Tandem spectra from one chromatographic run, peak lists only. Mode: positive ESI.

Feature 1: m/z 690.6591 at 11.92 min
218.034:5 232.151:10 350.177:77 351.186:14 364.191:38 365.186:8 368.157:7 463.272:21 477.280:12 577.271:100 578.237:23

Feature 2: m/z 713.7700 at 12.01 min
210.099:11 228.117:6 668.359:100 669.355:33 670.298:5

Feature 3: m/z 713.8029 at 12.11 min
210.111:13 228.108:5 668.347:100 669.336:31 670.306:5

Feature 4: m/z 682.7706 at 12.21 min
200.037:4 210.103:100 211.091:9 228.120:60 455.269:21 456.239:4 473.195:6 569.320:34 570.278:6 654.478:16

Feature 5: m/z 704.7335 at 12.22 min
232.098:14 364.198:100 365.146:21 382.197:11 477.250:26 478.247:7 591.299:79 592.268:21

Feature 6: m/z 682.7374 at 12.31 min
200.136:7 210.145:100 211.121:11 228.139:52 342.098:5 455.237:19 456.268:5 473.183:4 569.291:29 570.331:12 654.379:18

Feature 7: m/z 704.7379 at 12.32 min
232.128:19 364.178:100 365.195:22 366.226:4 382.268:9 477.260:26 478.260:7 591.292:91 592.303:22

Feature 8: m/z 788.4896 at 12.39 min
341.166:7 393.290:6 409.268:15 410.256:5 417.327:21 418.425:7 423.321:6 434.742:6 435.322:100 436.265:22 453.256:12 514.149:6 689.377:19 706.916:10 707.268:18 707.483:23 708.461:12 769.365:5

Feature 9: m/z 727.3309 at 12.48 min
210.113:20 228.153:9 435.327:7 453.299:5 455.292:6 682.368:100 683.394:27

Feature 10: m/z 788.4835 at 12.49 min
277.176:11 393.275:17 405.285:16 409.318:15 410.329:13 416.963:11 417.382:15 435.286:100 436.275:18 485.209:12 498.209:10 689.378:11 690.498:19 706.491:14 707.426:35 707.896:20 708.361:32 770.304:11

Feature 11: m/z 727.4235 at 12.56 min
210.136:17 228.176:7 435.317:6 682.386:100 683.338:23

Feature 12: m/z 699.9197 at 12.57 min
682.434:100 683.322:35

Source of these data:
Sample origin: Fungi
Mass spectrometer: amaZon X
Preparation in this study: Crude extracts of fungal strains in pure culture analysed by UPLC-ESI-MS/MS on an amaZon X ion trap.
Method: UPLC-ESI-MS/MS, amaZon X
Material: crude extract of pure fungal culture
Setting: root endosphere isolate
Title: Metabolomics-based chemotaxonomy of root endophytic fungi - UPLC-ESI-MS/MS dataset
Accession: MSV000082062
